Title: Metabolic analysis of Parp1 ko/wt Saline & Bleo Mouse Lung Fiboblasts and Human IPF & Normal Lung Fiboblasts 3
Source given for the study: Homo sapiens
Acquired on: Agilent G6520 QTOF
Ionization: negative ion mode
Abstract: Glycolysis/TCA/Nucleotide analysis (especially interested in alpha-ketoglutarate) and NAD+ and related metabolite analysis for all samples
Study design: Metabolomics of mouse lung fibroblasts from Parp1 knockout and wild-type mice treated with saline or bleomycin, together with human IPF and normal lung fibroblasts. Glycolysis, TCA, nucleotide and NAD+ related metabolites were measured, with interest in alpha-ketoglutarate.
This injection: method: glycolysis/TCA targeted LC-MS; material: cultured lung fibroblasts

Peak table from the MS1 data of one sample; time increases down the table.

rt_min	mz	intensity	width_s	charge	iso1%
11.21	544.268	1.0e3	11	-	-
11.21	203.022	7.1e2	14	-	-
11.21	218.996	5.9e2	6	-	-
11.22	144.031	9.2e2	13	-	-
11.22	538.314	7.7e2	5	-	-
11.22	164.039	6.1e2	10	-	-
11.24	126.018	9.0e2	12	-	-
11.24	197.804	7.6e2	18	-	-
11.24	274.048	5.8e2	9	-	-
11.27	438.160	1.1e3	18	-	-
11.27	496.264	7.5e2	12	-	-
11.29	438.207	8.0e2	8	-	-
11.29	693.974	6.0e2	16	-	-
11.29	208.067	5.9e2	16	-	-
11.31	205.017	6.4e2	9	-	-
11.32	88.040	1.4e3	14	-	-
11.32	171.137	1.2e3	56	-	-
11.32	143.106	1.1e3	30	-	-
11.32	216.087	8.5e2	8	-	-
11.32	255.083	8.4e2	13	-	-
11.36	284.267	1.3e3	68	-	-
11.37	982.281	7.8e2	12	-	-
11.39	144.065	7.5e2	16	-	-
11.39	176.984	7.5e2	9	-	-
11.39	142.018	6.6e2	15	-	-
11.42	347.144	1.7e3	12	-	-
11.42	152.996	9.5e2	6	-	-
11.42	171.101	8.4e2	13	-	-
11.44	201.968	1.7e3	14	-	-
11.44	134.894	1.3e3	60	-	-
11.44	216.085	1.0e3	9	-	-
11.46	257.077	1.4e3	15	-	-
11.46	171.139	1.1e3	18	-	-
11.46	295.034	8.9e2	13	-	-
11.46	1012.037	6.6e2	6	-	-
11.46	208.070	6.5e2	40	-	-
11.46	223.019	6.5e2	15	-	-
11.47	253.217	9.6e2	65	-	-
11.47	383.111	6.0e2	6	-	-
11.49	210.036	1.1e3	10	-	-
11.49	295.031	9.4e2	7	-	-
11.51	152.993	1.3e3	10	-	-
11.51	176.046	1.1e3	15	-	-
11.51	203.963	5.9e2	10	-	-
11.52	210.039	1.4e3	13	-	-
11.52	187.991	1.3e3	23	-	-
11.52	150.016	8.3e2	26	-	-
11.52	299.001	8.0e2	22	-	-
11.54	227.201	1.1e3	79	-	-
11.59	197.807	8.1e2	38	-	-
11.59	158.082	6.6e2	11	-	-
11.59	248.044	6.1e2	19	-	-
11.61	204.086	1.6e3	15	-	-
11.64	249.033	1.7e3	27	-	-
11.64	171.099	8.9e2	20	-	-
11.64	235.179	6.8e2	40	-	-
11.67	74.024	1.4e3	12	-	-
11.67	189.086	6.6e2	25	-	-
11.69	121.031	1.0e3	59	-	-
11.72	171.137	1.1e3	167	-	-
11.72	156.989	9.3e2	48	-	-
11.72	301.999	5.9e2	26	-	-
11.74	116.034	1.5e3	18	-	-
11.74	204.004	6.1e2	14	-	-
11.76	203.067	8.8e2	12	-	-
11.76	286.909	7.9e2	23	-	-
11.76	152.936	7.4e2	13	-	-
11.77	127.052	7.4e2	10	-	-
11.77	181.009	6.6e2	6	-	-
11.79	219.100	1.5e3	13	-	-
11.79	116.068	6.6e2	4	-	-
11.81	236.059	1.1e3	14	-	-
11.86	152.882	7.0e2	33	-	-
11.87	125.072	7.5e2	17	-	-
11.89	208.027	8.7e2	16	-	-
11.92	241.216	1.2e3	17	-	-
11.92	211.001	1.1e3	14	-	-
11.92	131.042	6.0e2	15	-	-
11.94	196.071	6.9e2	24	-	-
11.94	345.013	6.8e2	7	-	-
11.94	124.005	6.7e2	13	-	-
11.96	241.217	1.3e3	137	-	-
11.97	279.231	7.4e2	32	-	-
12.01	193.052	1.1e3	64	-	-
12.01	198.891	9.1e2	31	-	-
12.01	156.986	8.2e2	8	-	-
12.01	150.885	6.8e2	41	-	-
12.02	176.043	1.0e3	84	-	-
12.04	303.230	7.0e2	40	-	-
12.04	314.807	6.4e2	11	-	-
12.06	256.852	9.7e2	26	-	-
12.06	146.051	6.9e2	8	-	-
12.06	171.102	6.6e2	9	-	-
12.07	200.888	6.0e2	21	-	-
12.09	257.044	6.8e2	18	-	-
12.09	146.981	5.8e2	22	-	-
12.11	1007.987	6.0e2	10	-	-
12.12	198.970	8.8e2	9	-	-
12.12	269.244	5.8e2	12	-	-
12.16	299.004	9.5e2	37	-	-
12.16	116.071	8.5e2	25	-	-
12.16	469.020	8.3e2	8	-	-
12.17	232.925	7.9e2	7	-	-
12.19	143.106	1.2e3	110	-	-
12.19	340.986	8.1e2	17	-	-
12.19	174.988	7.0e2	6	-	-
12.19	235.180	6.8e2	8	-	-
12.21	257.045	7.0e2	30	-	-
12.22	402.978	1.0e3	18	-	-
12.22	982.407	7.3e2	11	-	-
12.22	94.980	7.2e2	53	-	-
12.22	1008.009	6.0e2	7	-	-
12.24	156.991	8.5e2	13	-	-
12.26	338.936	1.0e3	9	-	-
12.26	296.931	8.1e2	23	-	-
12.26	526.903	6.1e2	8	-	-
12.26	989.017	5.9e2	12	-	-
12.27	444.973	8.0e2	11	-	-
12.27	444.899	7.8e2	73	-	-
12.27	362.899	7.7e2	19	-	-
12.27	129.091	7.3e2	18	-	-
12.27	256.926	7.1e2	10	-	-
12.27	320.893	6.9e2	7	-	-
12.29	225.098	9.3e2	27	-	-
12.29	306.932	6.2e2	14	-	-
12.29	282.973	6.1e2	25	-	-
12.31	856.979	1.1e3	80	-	-
12.31	378.936	8.2e2	15	-	-
12.31	337.236	7.0e2	34	-	-
12.31	388.024	6.8e2	20	-	-
12.31	200.889	6.6e2	16	-	-
12.31	1046.001	6.2e2	31	-	-
12.31	269.244	5.9e2	19	-	-
12.31	897.014	5.8e2	10	-	-
12.32	693.970	7.1e2	45	-	-
12.32	509.011	6.2e2	16	-	-
12.32	146.982	5.9e2	29	-	-
12.34	94.925	1.6e3	87	-	-
12.34	410.987	1.3e3	15	-	-
12.34	198.972	1.2e3	24	-	-
12.34	364.892	6.7e2	16	-	-
12.34	124.007	6.6e2	9	-	-
12.36	322.965	8.7e2	36	-	-
12.36	388.938	6.3e2	26	-	-
12.39	156.986	7.7e2	25	-	-
12.39	526.985	6.4e2	17	-	-
12.41	388.030	6.8e2	19	-	-
12.44	171.103	8.3e2	8	-	-
12.46	165.039	1.2e3	24	-	-
12.46	306.026	8.9e2	17	-	-
12.46	299.006	8.5e2	10	-	-
12.46	225.094	8.2e2	6	-	-
12.46	238.967	6.4e2	13	-	-
12.47	282.974	8.8e2	39	-	-
12.47	224.022	7.0e2	21	-	-
12.49	60.017	8.3e2	39	-	-
12.49	340.934	7.6e2	12	-	-
12.49	231.064	6.2e2	8	-	-
12.51	198.971	1.5e3	52	-	-
12.51	426.943	7.5e2	7	-	-
12.52	232.926	1.2e3	12	-	-
12.52	287.142	7.9e2	8	-	-
12.52	364.897	6.5e2	22	-	-
12.52	420.934	6.4e2	9	-	-
12.52	509.018	6.0e2	12	-	-
12.54	255.106	1.2e3	25	-	-
12.54	344.935	1.0e3	8	-	-
12.54	286.909	7.6e2	25	-	-
12.54	246.897	7.3e2	21	-	-
12.54	306.937	7.1e2	32	-	-
12.56	388.938	7.7e2	21	-	-
12.56	235.177	7.3e2	35	-	-
12.57	286.971	1.3e3	23	-	-
12.57	368.976	1.2e3	27	-	-
12.57	362.895	9.0e2	22	-	-
12.57	262.931	8.2e2	24	-	-
12.57	755.987	7.3e2	9	-	-
12.57	550.860	6.1e2	9	-	-
12.57	238.966	6.1e2	22	-	-
12.57	173.008	5.8e2	11	-	-
12.57	117.975	5.8e2	24	-	-
12.59	296.931	9.2e2	10	-	-
12.59	550.945	7.8e2	27	-	-
12.59	581.953	7.5e2	13	-	-
12.59	282.890	7.0e2	35	-	-
12.59	484.972	6.6e2	7	-	-
12.59	200.889	6.5e2	32	-	-
12.59	909.055	6.2e2	66	-	-
12.61	224.931	8.9e2	20	-	-
12.61	450.972	7.3e2	7	-	-
12.61	338.853	6.2e2	32	-	-
12.62	402.978	1.3e3	15	-	-
12.62	338.932	9.1e2	14	-	-
12.62	378.934	6.4e2	11	-	-
12.62	434.948	5.9e2	13	-	-
12.64	238.889	5.8e2	8	-	-
12.66	99.006	9.8e2	44	-	-
12.66	176.046	7.4e2	11	-	-
12.66	978.983	7.3e2	6	-	-
12.66	238.885	6.4e2	22	-	-
